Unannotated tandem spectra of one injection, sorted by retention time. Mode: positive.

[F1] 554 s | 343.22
313.1690 / 100
343.2168 / 90
327.1851 / 38
328.1928 / 28
158.0964 / 4
287.1534 / 3

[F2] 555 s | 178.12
157.0887 / 100
178.1226 / 44
119.0492 / 21
91.0542 / 7
158.0920 / 4

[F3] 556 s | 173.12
158.0966 / 100
173.1193 / 15
145.0887 / 6
144.0808 / 4
165.1042 / 4
150.0142 / 4
152.0964 / 3
157.0885 / 3
122.0193 / 2

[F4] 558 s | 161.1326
161.1326 / 100
119.0856 / 22
91.0543 / 19
133.1012 / 15
105.0699 / 14
146.1089 / 2
131.0858 / 1
117.0701 / 1

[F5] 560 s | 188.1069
188.1069 / 100
173.0836 / 97
145.0886 / 20
160.1119 / 8
170.0968 / 3

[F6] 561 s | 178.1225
178.1228 / 100
119.0492 / 42
91.0543 / 15
162.1279 / 4
176.1437 / 3
136.1124 / 2
150.0269 / 2
133.1011 / 2
119.0858 / 2
94.0652 / 1
157.0892 / 1
88.0219 / 1

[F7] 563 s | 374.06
101.0711 / 100
98.9842 / 31
174.9919 / 10
252.9968 / 4
130.1589 / 3
107.0854 / 3
295.8142 / 3
81.0704 / 2
131.0857 / 2

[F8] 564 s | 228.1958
95.0855 / 100
175.1481 / 79
109.1012 / 69
81.0700 / 41
83.0856 / 40
193.1586 / 35
97.1012 / 29
133.1011 / 24
119.0855 / 20
228.1958 / 15
147.1168 / 13
93.0699 / 13
151.1481 / 12
211.1692 / 12
111.0804 / 11
137.0960 / 9
97.0648 / 9
123.1167 / 9
107.0855 / 8
149.1325 / 8
105.0698 / 8
135.1168 / 7

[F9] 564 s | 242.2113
242.2114 / 100
210.1852 / 27
95.0855 / 23
109.1012 / 15
81.0700 / 14
175.1480 / 13
83.0857 / 9
225.1850 / 9
133.1011 / 8
93.0699 / 7
119.0856 / 6
193.1586 / 5
147.1168 / 4
97.1012 / 4
107.0856 / 4
105.0698 / 3
79.0545 / 3
97.0649 / 3
192.1746 / 3
111.0805 / 3
149.1324 / 3
91.0544 / 3

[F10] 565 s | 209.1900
209.1901 / 100
153.1275 / 63
125.0962 / 34
135.1168 / 30
95.0856 / 29
83.0857 / 16
109.1013 / 15
107.0856 / 15
85.1013 / 13
121.1012 / 11
167.1432 / 10
191.1795 / 8
111.0805 / 8
84.9599 / 6
93.0699 / 5
81.0701 / 5
97.0649 / 5
150.0662 / 5
123.1168 / 4
149.1327 / 4
151.1482 / 4
83.0493 / 4

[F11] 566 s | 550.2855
201.1121 / 100
187.0965 / 90
111.0441 / 45
387.2015 / 27
373.1863 / 24
129.0546 / 14
143.0703 / 11
169.0861 / 10
101.0598 / 9
115.0754 / 7
362.2229 / 5
245.1382 / 4
83.0491 / 4
227.1279 / 4
161.0808 / 3

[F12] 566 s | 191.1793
135.1168 / 100
191.1794 / 35
121.1012 / 29
107.0855 / 24
83.0857 / 15
149.1327 / 13
119.0857 / 11
93.0700 / 10
109.1012 / 7
95.0855 / 5
105.0699 / 5
91.0540 / 4
163.0275 / 4
133.1013 / 3
145.1012 / 3
123.1170 / 2
138.0805 / 2
79.0545 / 2
131.0856 / 2
120.0933 / 2
97.1014 / 2
173.0961 / 2

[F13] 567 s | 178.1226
178.1227 / 100
119.0492 / 43
91.0543 / 14
150.0266 / 1

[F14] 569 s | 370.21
334.2350 / 100
370.2120 / 52
316.2246 / 38
124.0870 / 28
297.2207 / 22
107.0857 / 3
355.1688 / 3
95.0854 / 2
109.0649 / 2
133.1010 / 2
277.2167 / 2
247.1680 / 2

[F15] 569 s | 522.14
93.0103 / 100
95.0073 / 30
185.0130 / 20
187.0101 / 19
151.0522 / 12
245.0522 / 7
243.0567 / 6
447.3456 / 5
153.0491 / 4
149.0363 / 3
241.0391 / 3
203.0234 / 3
205.0208 / 3
505.1128 / 3
243.0331 / 2

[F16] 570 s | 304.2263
91.0543 / 100
131.0856 / 96
105.0699 / 90
304.2266 / 86
145.1012 / 80
81.0700 / 79
244.2057 / 72
93.0699 / 65
95.0855 / 57
119.0857 / 57
107.0855 / 54
171.1168 / 54
227.1797 / 50
79.0544 / 49
143.0858 / 46
133.1011 / 46
117.0700 / 46
159.1168 / 41
129.0697 / 40
262.2169 / 40
157.1014 / 39
185.1326 / 33

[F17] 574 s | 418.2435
201.1119 / 100
129.0547 / 53
111.0442 / 36
126.1276 / 21
401.2170 / 20
336.2209 / 20
147.0654 / 17
101.0600 / 16
93.0699 / 9
183.1009 / 8
81.0699 / 8
83.0493 / 7
95.0856 / 6
107.0854 / 6
329.1588 / 6
273.8972 / 5
259.7705 / 5
109.1014 / 5
272.1450 / 5
240.2682 / 5
145.1009 / 5
78.0011 / 4

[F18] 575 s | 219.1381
219.1382 / 100
159.1169 / 54
201.1273 / 31
177.0909 / 28
173.1325 / 23
183.1169 / 19
131.0856 / 12
157.1015 / 11
191.1428 / 11
145.1012 / 10
119.0856 / 9
177.1266 / 9
81.0700 / 8
105.0700 / 7
159.0807 / 7
121.1014 / 6
164.0836 / 6
163.0751 / 5
121.0649 / 5
93.0699 / 5
135.0805 / 5
91.0543 / 5

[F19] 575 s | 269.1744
219.1381 / 100
201.1273 / 41
159.1169 / 39
173.1325 / 26
95.0855 / 25
237.1487 / 21
191.1430 / 20
183.1169 / 19
81.0700 / 17
233.1535 / 16
123.0804 / 14
251.1640 / 13
157.1012 / 8
93.0699 / 8
209.1535 / 7
109.0649 / 7
141.0908 / 6
177.1275 / 6
111.0804 / 6
105.0699 / 6
121.0648 / 5
99.0442 / 5

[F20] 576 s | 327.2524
277.2158 / 100
121.1012 / 75
139.1117 / 74
309.2418 / 42
113.0960 / 40
85.1013 / 40
295.2260 / 38
217.1435 / 38
95.0855 / 36
81.0700 / 35
183.1380 / 31
93.0699 / 30
155.1065 / 25
149.0962 / 24
107.0855 / 22
141.1273 / 17
99.0804 / 15
97.1013 / 15
147.1169 / 14
97.0649 / 14
167.1067 / 14
79.0545 / 13

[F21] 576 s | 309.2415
277.2159 / 100
309.2413 / 51
99.0805 / 24
268.0993 / 17
95.0857 / 16
81.0701 / 16
151.1117 / 15
93.0700 / 15
107.0855 / 11
121.1012 / 11
109.1013 / 10
95.0492 / 8
165.1275 / 8
119.0859 / 8
135.1165 / 8
133.1015 / 8
161.1322 / 7
85.1012 / 7
125.0959 / 7
221.1542 / 7
147.1164 / 7
97.0649 / 7

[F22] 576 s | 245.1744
149.1325 / 100
245.1747 / 59
167.1431 / 57
93.0699 / 25
83.0857 / 25
159.1171 / 25
107.0855 / 22
81.0701 / 21
177.1276 / 17
95.0855 / 14
97.0648 / 14
111.0804 / 13
121.1015 / 11
125.0965 / 11
109.1012 / 11
135.1169 / 11
155.0855 / 10
97.1010 / 10
171.1171 / 7
199.1689 / 7
133.1012 / 7
195.1378 / 6

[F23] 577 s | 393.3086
393.3085 / 100
335.3029 / 49
126.0526 / 42
290.2449 / 38
268.2632 / 22
95.0855 / 1

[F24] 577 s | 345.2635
277.2158 / 100
113.0961 / 55
295.2260 / 55
85.1013 / 44
139.1117 / 44
309.2414 / 43
121.1011 / 42
95.0855 / 37
81.0700 / 29
107.0855 / 25
93.0699 / 24
165.1274 / 22
149.0961 / 21
183.1379 / 21
147.1168 / 21
217.1435 / 19
125.0960 / 19
185.1172 / 19
97.1012 / 18
141.1273 / 17
155.1066 / 16
99.0805 / 16

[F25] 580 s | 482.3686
157.1225 / 100
115.0754 / 31
99.0805 / 31
117.0910 / 15
81.0700 / 10
101.0961 / 9
175.1332 / 8
215.1639 / 8
447.3470 / 8
97.0648 / 5
465.3410 / 5

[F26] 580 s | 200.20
112.1202 / 100
200.2008 / 65
111.1169 / 52
83.0856 / 4
84.0889 / 4
114.0913 / 3
85.1013 / 2

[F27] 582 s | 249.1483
249.1482 / 100
205.0857 / 23
173.1327 / 10
171.1168 / 10
119.0855 / 7
189.1636 / 7
133.1010 / 7
231.1743 / 6
189.1270 / 5
161.0962 / 4
135.1166 / 4
121.1011 / 4
175.1118 / 4
175.1479 / 4
124.0868 / 4
156.0937 / 4
107.0854 / 4
217.1223 / 4
147.1166 / 4
95.0854 / 3
157.1013 / 3
231.1392 / 3

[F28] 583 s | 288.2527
106.0863 / 100
88.0758 / 50
227.2006 / 26
288.2536 / 18
102.0913 / 6
270.2429 / 4
95.0856 / 3
165.1135 / 2

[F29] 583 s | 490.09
454.1158 / 100
418.1392 / 96
490.0927 / 83
382.1629 / 43
125.0595 / 5
161.0963 / 5
76.0395 / 4
267.1380 / 4
104.1070 / 4
81.0701 / 3
142.0863 / 2
195.0572 / 2
360.1805 / 2

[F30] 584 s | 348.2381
117.0699 / 100
111.0441 / 65
143.0703 / 31
161.0808 / 27
212.2374 / 25
153.1275 / 23
129.0547 / 23
91.0542 / 23
115.0754 / 19
101.0597 / 17
119.0856 / 16
136.1121 / 13
281.1746 / 12
214.2531 / 12
185.1532 / 12
135.1166 / 12
147.0652 / 10
83.0493 / 9
331.2134 / 7
135.0802 / 7
171.1384 / 6
97.0647 / 5

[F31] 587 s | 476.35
403.2631 / 100
239.1432 / 35
295.2042 / 9
121.0650 / 7
347.2007 / 6
177.1275 / 4
131.0853 / 4
171.0807 / 3

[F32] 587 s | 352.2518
334.2409 / 100
124.0064 / 70
352.2525 / 34
95.0855 / 14
252.2685 / 14
81.0701 / 13
109.1013 / 10
105.9958 / 10
83.0858 / 7
97.1012 / 5
123.1169 / 5
137.1320 / 2
238.2526 / 2
85.1008 / 2

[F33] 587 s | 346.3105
346.3106 / 100
133.0648 / 24
212.2373 / 22
105.0699 / 12
211.2054 / 4
119.0856 / 3
91.0542 / 2
328.2265 / 2
183.1750 / 2
81.0700 / 1
95.0856 / 1

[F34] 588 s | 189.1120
129.0546 / 100
111.0441 / 94
101.0598 / 94
147.0652 / 54
83.0493 / 11
171.1018 / 4
189.1125 / 3

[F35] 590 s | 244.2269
244.2271 / 100
227.2008 / 98
95.0857 / 31
226.2169 / 29
85.1013 / 25
109.1012 / 25
183.1744 / 13
81.0700 / 13
107.9668 / 11
83.0856 / 9
123.1165 / 4
226.1806 / 3
90.9768 / 3
97.1012 / 2
121.1009 / 2

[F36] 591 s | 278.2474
81.0701 / 100
95.0856 / 98
261.2211 / 79
109.1013 / 56
243.2107 / 48
121.1012 / 35
278.2475 / 32
93.0700 / 32
123.1169 / 32
135.1168 / 30
163.1482 / 29
107.0856 / 28
149.1326 / 25
173.1326 / 22
137.1325 / 20
177.1638 / 18
159.1170 / 17
161.1326 / 17
79.0545 / 17
131.0855 / 16
133.1012 / 16
145.1012 / 15

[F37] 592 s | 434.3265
112.1121 / 100
434.3277 / 89
416.3160 / 46
398.3053 / 13
93.0700 / 7
177.1277 / 3

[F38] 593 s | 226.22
226.2170 / 100
144.1384 / 78
161.9697 / 29
117.9797 / 24
184.0245 / 13
114.9563 / 13
116.9718 / 11
143.9588 / 9
115.9642 / 8
132.9671 / 8
139.9876 / 7
102.0916 / 3
170.0970 / 2
162.0077 / 2
167.1436 / 2
179.9804 / 2
185.1817 / 2
142.9986 / 2
91.0545 / 2
140.9961 / 2
104.0265 / 2

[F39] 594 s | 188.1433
188.1433 / 100
132.0808 / 20
146.0964 / 19
158.0965 / 3
159.1043 / 3
145.0886 / 2
144.0808 / 2
173.1199 / 2
106.0652 / 2
160.1121 / 2
118.0651 / 2
173.0836 / 1
117.0573 / 1
130.0650 / 1
131.0728 / 1
95.0855 / 1

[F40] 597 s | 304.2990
304.2992 / 100
91.0542 / 42
212.2373 / 25

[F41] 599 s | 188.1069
160.1122 / 100
188.1068 / 12
118.0652 / 11
145.0887 / 10
173.0837 / 4

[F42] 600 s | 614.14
93.0103 / 100
95.0071 / 27
185.0130 / 19
187.0107 / 13
151.0518 / 4
149.0354 / 4
118.0587 / 3
141.1452 / 3

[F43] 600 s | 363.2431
307.1797 / 100
363.2437 / 46
188.1069 / 33
160.1121 / 31
289.1694 / 3
251.0464 / 2

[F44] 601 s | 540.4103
157.1225 / 100
99.0805 / 32
115.0753 / 24
117.0911 / 16
81.0700 / 11
101.0961 / 11
215.1640 / 9
175.1331 / 9
447.3484 / 9
145.0859 / 5
97.0648 / 4
233.1750 / 4
159.1370 / 3
87.0441 / 3
159.1161 / 2
146.0995 / 2

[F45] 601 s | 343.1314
343.1322 / 100
282.2790 / 10
81.0702 / 6
95.0854 / 5
163.0753 / 5
280.2640 / 5
302.1805 / 3
109.1011 / 3

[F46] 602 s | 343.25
343.2460 / 100
282.2788 / 2
163.0753 / 1
81.0701 / 1
95.0855 / 1
105.0336 / 1
109.1011 / 1
83.0856 / 1
107.0854 / 1

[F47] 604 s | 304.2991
304.2993 / 100
91.0542 / 41
212.2373 / 26

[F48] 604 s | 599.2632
311.1257 / 100
142.9386 / 29
599.2587 / 12

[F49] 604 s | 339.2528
321.2423 / 100
289.2158 / 83
165.1276 / 30
261.2211 / 16
109.0649 / 12
307.2255 / 11
95.0857 / 11
81.0700 / 9
107.0857 / 8
99.0806 / 8
181.1588 / 7
265.1792 / 7
105.0703 / 6
339.2523 / 6
163.1122 / 6
135.0804 / 6
119.0860 / 6
109.1015 / 5
91.0544 / 5
177.1279 / 5
93.0698 / 5
121.1011 / 5

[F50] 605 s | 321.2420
289.2157 / 100
321.2425 / 86
109.0649 / 31
95.0857 / 27
165.1279 / 23
119.0857 / 18
163.1117 / 18
81.0702 / 18
147.1167 / 17
107.0854 / 17
93.0699 / 16
109.1011 / 16
105.0699 / 15
261.2206 / 15
159.1165 / 15
145.1012 / 14
219.1388 / 13
184.8887 / 12
265.1068 / 12
303.1975 / 9
121.0648 / 7
289.1821 / 7

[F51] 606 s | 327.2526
277.2160 / 100
113.0962 / 93
85.1013 / 76
121.1013 / 73
95.0856 / 66
139.1119 / 55
81.0701 / 49
296.2946 / 48
93.0699 / 39
309.2430 / 38
309.1483 / 38
165.1273 / 36
295.2261 / 36
203.1075 / 33
147.1172 / 31
107.0852 / 28
183.1379 / 28
147.0439 / 23
131.0855 / 22
155.1068 / 22
109.1012 / 21
149.0962 / 20

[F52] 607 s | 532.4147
403.2633 / 100
459.3261 / 60
130.1591 / 18
177.1274 / 8
295.2057 / 5
121.0648 / 5
239.1436 / 4
242.2849 / 3
227.1431 / 2
347.2010 / 2
147.0802 / 2

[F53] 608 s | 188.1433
188.1434 / 100
146.0965 / 26
132.0808 / 14
160.1122 / 11
173.0836 / 8
145.0887 / 6
130.0652 / 5
144.0809 / 5
118.0651 / 4
132.1017 / 3
173.1200 / 1
159.1044 / 1
158.0968 / 1

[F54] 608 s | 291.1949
249.1849 / 100
291.1948 / 48
89.0598 / 22
85.1013 / 16
151.0966 / 11
133.0860 / 5
233.1536 / 4
157.1017 / 3

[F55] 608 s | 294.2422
170.1177 / 100
277.2160 / 88
107.0856 / 30
151.1119 / 30
93.0700 / 28
81.0702 / 21
125.0963 / 21
135.0805 / 19
95.0493 / 19
79.0545 / 19
133.1013 / 16
153.0911 / 16
161.1326 / 16
147.1168 / 14
97.1015 / 14
81.0339 / 12
105.0701 / 12
241.1957 / 12
294.2439 / 12
109.1012 / 11
95.0856 / 11
135.1165 / 10

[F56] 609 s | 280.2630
95.0856 / 100
81.0701 / 76
263.2369 / 62
245.2263 / 62
109.1013 / 61
149.0235 / 53
150.0269 / 45
280.2625 / 42
83.0857 / 41
97.1013 / 35
133.1013 / 30
123.1169 / 30
121.1011 / 28
147.1170 / 27
161.1326 / 22
119.0855 / 21
149.1329 / 18
114.0915 / 18
135.1167 / 17
93.0701 / 17
163.1485 / 17
107.0856 / 16

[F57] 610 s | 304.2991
304.2992 / 100
91.0542 / 40
212.2372 / 25
130.0652 / 6
131.0685 / 4

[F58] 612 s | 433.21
401.1863 / 100
433.2068 / 56
369.1599 / 29
392.1479 / 16
341.1646 / 14
326.1408 / 13
371.1752 / 6
311.1181 / 3
226.0471 / 3
93.0700 / 2
305.1742 / 2
95.0856 / 2
387.1703 / 2
377.1210 / 2
325.1352 / 2

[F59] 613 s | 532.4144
459.3260 / 100
403.2634 / 11
295.2051 / 10
177.1275 / 8
239.1431 / 5
347.2003 / 3
229.1590 / 2

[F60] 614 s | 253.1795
161.1326 / 100
221.1539 / 73
253.1791 / 68
203.1433 / 61
119.0856 / 57
147.0805 / 56
133.1012 / 40
95.0856 / 40
105.0700 / 39
81.0701 / 36
107.0856 / 36
165.0912 / 33
93.0700 / 32
193.1587 / 32
185.1324 / 25
109.1013 / 25
139.0756 / 24
97.0649 / 23
161.0962 / 23
175.1483 / 20
91.0543 / 19
159.1168 / 18

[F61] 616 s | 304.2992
304.2994 / 100
91.0543 / 44
212.2374 / 26

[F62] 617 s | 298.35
298.3464 / 100
257.0552 / 18
200.9927 / 13
199.9892 / 10
256.0518 / 4
186.2218 / 3
158.1905 / 3
116.0529 / 3
117.0565 / 2
88.0216 / 1
148.0246 / 1
120.0762 / 1
184.8887 / 1

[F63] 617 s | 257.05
200.9926 / 100
199.9892 / 49
120.0764 / 5
176.1391 / 5
119.0738 / 2

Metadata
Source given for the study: environmental samples
MS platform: Q Exactive
Run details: material: coral reef seawater dissolved organic matter; setting: coral reef; extract: PPL solid phase extraction
Study: Coral Reef DOM - HRAMP
Accession: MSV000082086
